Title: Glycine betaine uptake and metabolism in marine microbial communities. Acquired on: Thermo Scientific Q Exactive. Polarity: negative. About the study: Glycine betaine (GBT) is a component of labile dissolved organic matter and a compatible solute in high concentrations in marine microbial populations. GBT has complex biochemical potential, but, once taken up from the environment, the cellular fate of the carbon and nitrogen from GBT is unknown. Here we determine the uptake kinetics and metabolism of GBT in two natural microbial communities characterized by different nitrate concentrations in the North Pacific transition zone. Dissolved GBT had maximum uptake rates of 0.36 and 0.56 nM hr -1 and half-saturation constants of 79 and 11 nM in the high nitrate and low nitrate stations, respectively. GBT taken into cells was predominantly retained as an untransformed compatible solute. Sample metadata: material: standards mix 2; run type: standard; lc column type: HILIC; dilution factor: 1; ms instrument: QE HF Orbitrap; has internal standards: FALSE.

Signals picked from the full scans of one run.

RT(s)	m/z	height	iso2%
1114	124.051	3.6e5	-
1114	152.046	1.9e5	-
1114	127.050	1.8e5	-
1117	280.906	1.5e5	-
1118	118.040	5.3e5	-
1118	111.019	2.3e5	-
1118	227.865	2.0e5	-
1118	190.073	1.7e5	-
1118	225.089	1.1e5	-
1118	304.921	1.1e5	-
1119	145.051	8.2e5	-
1119	148.051	6.1e5	-
1119	131.035	5.8e5	-
1119	122.035	5.3e5	-
1119	108.019	2.8e5	-
1119	103.039	1.7e5	-
1119	150.030	1.2e5	-
1119	84.019	1.2e5	-
1120	97.040	2.6e5	-
1120	76.969	1.1e5	-
1120	135.944	9.9e4	-
1121	173.082	2.0e5	-
1121	107.037	1.5e5	-
1121	183.067	1.4e5	-
1122	157.051	3.6e5	-
1122	135.055	1.6e5	-
1122	99.008	1.0e5	-
1122	577.903	7.9e4	-
1123	123.901	1.2e5	-
1126	61.004	2.5e5	-
1126	210.078	1.4e5	-
1127	130.040	8.4e5	-
1127	157.051	7.4e5	-
1127	95.024	7.4e5	-
1127	175.062	6.9e5	-
1127	105.045	6.4e5	-
1127	159.067	6.4e5	-
1127	107.024	6.3e5	-
1127	110.035	6.2e5	-
1127	124.051	6.1e5	-
1127	150.066	6.0e5	-
1127	186.078	5.6e5	-
1127	133.051	5.4e5	-
1127	171.067	4.9e5	-
1127	123.055	4.9e5	-
1127	121.040	4.8e5	-
1127	147.067	4.2e5	-
1127	125.034	4.1e5	-
1127	177.078	4.1e5	-
1127	173.046	3.9e5	-
1127	99.019	3.9e5	-
1127	111.019	3.6e5	-
1127	133.040	3.1e5	-
1127	137.035	2.5e5	-
1127	96.008	2.2e5	-
1127	72.008	1.8e5	-
1127	112.998	1.6e5	-
1127	100.039	1.3e5	-
1127	129.091	1.1e5	-
1128	61.037	1.3e5	-
1129	272.924	1.0e5	-
1133	227.868	2.1e5	-
1134	138.066	1.6e5	-
1134	256.911	1.5e5	-
1135	245.914	1.3e5	-
1138	61.009	1.3e5	-
1139	61.017	8.2e5	-
1139	140.965	3.2e5	-
1140	87.019	1.8e5	-
1140	100.003	1.1e5	-
1140	141.000	7.5e4	-
1140	213.073	1.6e5	-
1140	85.028	1.0e5	-
1143	61.027	3.0e5	-
1143	91.021	2.6e5	-
1143	188.954	1.3e5	-
1144	60.870	6.8e5	-
1144	248.922	1.4e5	-
1144	256.947	9.4e4	-
1144	162.959	8.7e4	-
1145	116.927	3.7e5	-
1145	76.969	1.4e5	-
1147	60.983	7.4e5	-
1147	68.013	7.3e5	-
1147	148.051	6.3e5	-
1147	122.035	5.4e5	-
1147	131.035	4.9e5	-
1147	150.066	4.8e5	-
1147	157.051	3.9e5	-
1147	66.009	3.6e5	-
1147	123.055	3.5e5	-
1147	108.019	3.2e5	-
1147	149.046	2.9e5	-
1147	175.062	2.8e5	-
1147	65.997	2.6e5	-
1147	162.066	2.4e5	-
1147	93.008	2.1e5	-
1147	111.019	2.1e5	-
1147	189.077	2.0e5	-
1147	202.073	1.8e5	-
1147	177.077	1.8e5	-
1147	90.009	1.5e5	-
1147	160.051	1.4e5	-
1147	164.046	1.3e5	-
1147	123.019	1.3e5	-
1147	113.035	1.1e5	-
1147	116.024	1.1e5	-
1148	60.957	3.2e5	-
1148	61.998	1.9e5	-
1149	107.043	3.1e5	-
1149	118.040	2.9e5	-
1149	137.035	1.6e5	-
1149	119.024	1.4e5	-
1149	161.046	1.2e5	-
1149	216.089	1.1e5	-
1149	135.944	1.1e5	-
1149	190.073	1.0e5	-
1150	72.992	1.0e5	-
1151	141.001	8.9e4	-
1152	60.978	2.5e5	-
1152	61.003	2.3e5	-
1154	88.003	1.3e5	-
1154	100.039	8.1e4	-
1157	61.998	2.0e5	-
1157	214.933	9.4e4	-
1159	304.921	1.1e5	-
1161	89.023	1.7e5	-
1161	213.073	1.5e5	-
1162	171.138	1.3e5	-
1162	222.915	1.4e5	-
1162	134.981	1.4e5	-
1163	105.935	1.1e5	-
1165	227.868	1.9e5	-
1165	256.911	1.6e5	-
1169	113.034	1.6e5	-
1169	206.952	1.5e5	-
1169	129.091	1.2e5	-
1169	256.947	1.1e5	-
1170	60.870	6.0e5	-
1170	248.922	9.4e4	-
1171	132.983	4.1e5	-
1171	257.921	9.9e4	-
1172	190.974	1.9e5	-
1172	140.046	1.6e5	-
1172	94.029	1.0e5	-
1173	96.008	1.6e5	-
1173	60.974	1.5e5	-
1173	133.984	1.0e5	-
1174	135.030	1.1e5	-
1175	105.045	5.3e5	-
1175	134.035	5.2e5	-
1175	118.040	4.5e5	-
1175	173.046	2.5e5	-
1175	146.035	2.2e5	-
1175	198.078	2.0e5	-
1175	216.089	1.9e5	-
1175	133.040	1.8e5	-
1175	120.019	1.6e5	-
1175	178.062	1.4e5	-
1175	96.056	1.4e5	-
1175	134.071	1.1e5	-
1177	61.005	2.4e5	-
1178	256.911	1.3e5	-
1178	165.019	1.2e5	-
1179	265.910	1.6e5	-
1180	144.056	1.7e5	-
1180	76.969	1.1e5	-
1181	114.935	1.0e5	-
1183	82.029	7.7e5	-
1183	198.078	2.4e5	-
1183	76.987	2.4e5	-
1183	201.078	1.6e5	-
1183	72.992	1.6e5	-
1183	100.003	1.3e5	-
1183	245.914	1.2e5	-
1183	80.011	9.7e4	-
1184	272.924	1.0e5	-
1185	256.947	1.1e5	-
1186	94.004	1.7e5	-
1186	123.019	1.4e5	-
1187	206.952	1.2e5	-
1188	76.003	2.2e5	-
1188	166.061	2.0e5	-
1188	193.072	1.3e5	-
1188	107.037	1.3e5	-
1188	88.003	1.2e5	-
1188	174.974	8.5e4	-
1189	86.024	4.1e5	-
1189	111.055	3.2e5	-
1189	60.975	1.2e5	-
1190	60.982	8.4e5	-
1190	84.008	2.1e5	-
1190	165.077	1.6e5	-
1190	161.082	1.6e5	-
1190	102.027	1.4e5	-
1190	178.061	1.2e5	-
1191	114.935	1.3e5	-
1191	61.009	1.2e5	-
1191	166.054	8.5e4	-
1192	60.957	2.2e5	-
1192	112.998	1.6e5	-
1192	141.000	9.9e4	-
1193	61.004	2.0e5	-
1194	122.035	8.0e5	-
1194	68.013	7.9e5	-
1194	90.009	6.2e5	-
1194	108.019	4.9e5	-
1194	93.008	4.8e5	-
1194	164.046	2.4e5	-
1194	113.034	2.2e5	-
1194	161.046	2.1e5	-
1194	119.024	2.0e5	-
1194	133.040	1.9e5	-
1194	133.059	1.6e5	-
1194	137.046	1.5e5	-
1194	228.089	1.4e5	-
1194	184.062	1.3e5	-
1194	105.935	1.2e5	-
1194	185.083	1.0e5	-
1195	72.008	1.6e5	-
1196	60.870	5.7e5	-
1196	190.073	1.8e5	-
1196	179.057	1.5e5	-
1196	188.057	1.3e5	-
1198	107.024	5.3e5	-
1198	125.035	3.6e5	-
1198	69.008	2.4e5	-
1198	172.062	2.1e5	-
1198	227.864	2.0e5	-
1198	96.056	1.4e5	-
1198	110.024	1.3e5	-
1198	160.062	1.3e5	-
1198	76.969	1.2e5	-
1198	110.043	1.2e5	-
1198	135.030	1.1e5	-
1198	192.972	6.9e4	-
1199	85.028	9.6e4	-
1200	60.957	2.8e5	-
1201	173.082	2.1e5	-
1202	201.078	1.6e5	-
1202	272.924	1.4e5	-
1204	183.067	1.4e5	-
1205	339.904	1.5e5	-
1205	96.969	7.6e4	-
1206	87.019	1.7e5	-
1207	165.019	1.1e5	-
1208	60.957	2.0e5	-
1208	134.981	8.7e4	-
1208	123.901	7.6e4	-
1209	61.027	2.7e5	-
1209	60.979	2.3e5	-
1211	96.008	1.1e5	-
1211	84.019	1.0e5	-
1213	135.055	1.4e5	-
1214	61.010	1.8e5	-
1214	80.011	1.3e5	-
1215	133.984	1.0e5	-
1216	88.003	1.4e5	-
1216	129.091	8.9e4	-
1216	304.921	8.2e4	-
1216	100.003	7.0e4	-
1217	118.040	4.4e5	-
1217	90.009	3.7e5	-
1217	173.046	1.9e5	-
1218	61.017	8.2e5	-
1218	93.008	2.0e5	-
1218	201.078	1.3e5	-
1218	138.019	8.2e4	-
1219	60.870	4.7e5	-
1220	60.982	8.0e5	-
1220	159.067	3.7e5	-
1220	100.039	2.3e5	-
1220	280.906	1.7e5	-
1220	174.067	1.2e5	-
1220	123.019	1.1e5	-
1220	138.030	1.1e5	-
1221	178.061	1.3e5	-
1221	205.073	9.7e4	-
1226	222.914	1.0e5	-
1226	230.104	9.5e4	-
1226	96.969	7.7e4	-
1227	113.034	1.5e5	-
1227	185.082	7.3e4	-
1228	94.029	1.3e5	-
1230	61.027	2.9e5	-
1231	172.976	2.6e5	-
1231	256.911	1.2e5	-
1232	60.870	6.4e5	-
1233	61.037	1.2e5	-
1234	133.059	1.9e5	-
1234	89.023	1.8e5	-
1234	213.073	1.4e5	-
1235	304.920	1.0e5	-
1236	120.056	7.7e5	-
1236	134.035	7.2e5	-
1236	107.024	6.9e5	-
1236	121.051	6.7e5	-
1236	118.040	6.1e5	-
1236	130.040	5.8e5	-
1236	82.040	5.8e5	-
1236	150.066	5.4e5	-
1236	171.067	5.4e5	-
1236	123.055	5.4e5	-
1236	159.067	5.2e5	-
1236	175.062	5.1e5	-
1236	65.997	4.9e5	-
1236	189.078	4.8e5	-
1236	149.046	4.5e5	-
1236	124.051	4.5e5	-
1236	110.035	4.4e5	-
1236	162.066	4.3e5	-
1236	202.073	4.1e5	-
1236	187.062	4.0e5	-
1236	137.035	3.9e5	-
1236	125.035	3.9e5	-
1236	90.009	3.9e5	-
1236	147.067	3.9e5	-
1236	111.055	3.6e5	-
1236	93.008	3.3e5	-
1236	160.051	3.1e5	-
1236	161.046	3.0e5	-
1236	164.046	3.0e5	-
1236	166.061	2.9e5	-
1236	152.046	2.7e5	-
1236	172.062	2.7e5	-
1236	173.083	2.6e5	-
1236	216.089	2.4e5	-
1236	133.040	2.4e5	-
1236	96.056	2.3e5	-
1236	96.008	2.3e5	-
1236	184.062	2.3e5	-
1236	146.035	2.1e5	-
1236	146.071	2.1e5	-
1236	116.024	2.1e5	-
1236	139.050	2.0e5	-
1236	210.078	1.9e5	-
1236	134.071	1.7e5	-
1236	201.078	1.7e5	-
1236	120.019	1.7e5	-
1236	174.067	1.7e5	-
1236	191.093	1.6e5	-
1236	228.089	1.6e5	-
1236	104.024	1.3e5	-
1236	108.055	1.3e5	-
1236	179.057	1.2e5	-
1236	171.138	1.2e5	-
1236	185.083	1.1e5	-
1237	82.029	7.7e5	-
1237	105.045	6.5e5	-
1237	95.024	5.7e5	-
1237	157.051	5.3e5	-
1237	133.051	4.7e5	-
1237	98.024	4.6e5	-
1237	97.040	3.7e5	-
1237	111.019	3.5e5	-
1237	177.077	2.9e5	-
1237	67.029	2.8e5	-
1237	69.008	2.8e5	-
1237	113.034	2.7e5	-
1237	150.030	2.6e5	-
1237	138.030	2.1e5	-
1237	178.061	1.8e5	-
1237	135.030	1.6e5	-
1237	165.077	1.4e5	-
1238	112.998	1.4e5	-
1239	80.010	1.0e5	-
1239	123.901	8.6e4	-
1240	61.010	1.2e5	-
1240	101.034	1.1e5	-
1241	102.027	1.2e5	-
1242	66.009	8.3e5	-
1242	107.024	6.1e5	-
1242	108.019	6.0e5	-
1242	110.035	5.2e5	-
1242	149.046	4.1e5	-
1242	189.077	4.1e5	-
1242	125.035	3.9e5	-
1242	138.066	3.2e5	-
1242	94.003	2.3e5	-
1242	140.046	2.2e5	-
1242	123.019	2.1e5	-
1242	161.082	1.4e5	-
1242	76.003	1.1e5	-
1243	257.921	1.1e5	-
1243	129.055	8.3e4	-
1244	165.019	1.0e5	-
1244	76.969	9.9e4	-
1247	206.952	1.6e5	-
1247	265.910	1.3e5	-
1248	63.999	1.3e5	-
1249	222.915	1.3e5	-
1252	60.869	6.2e5	-
1252	114.935	9.7e4	-
1253	114.018	2.5e5	-
1253	227.863	2.1e5	-
1253	140.046	1.9e5	-
1253	94.029	1.4e5	-
1253	256.911	1.3e5	-
1253	101.034	9.2e4	-
1254	173.046	3.6e5	-
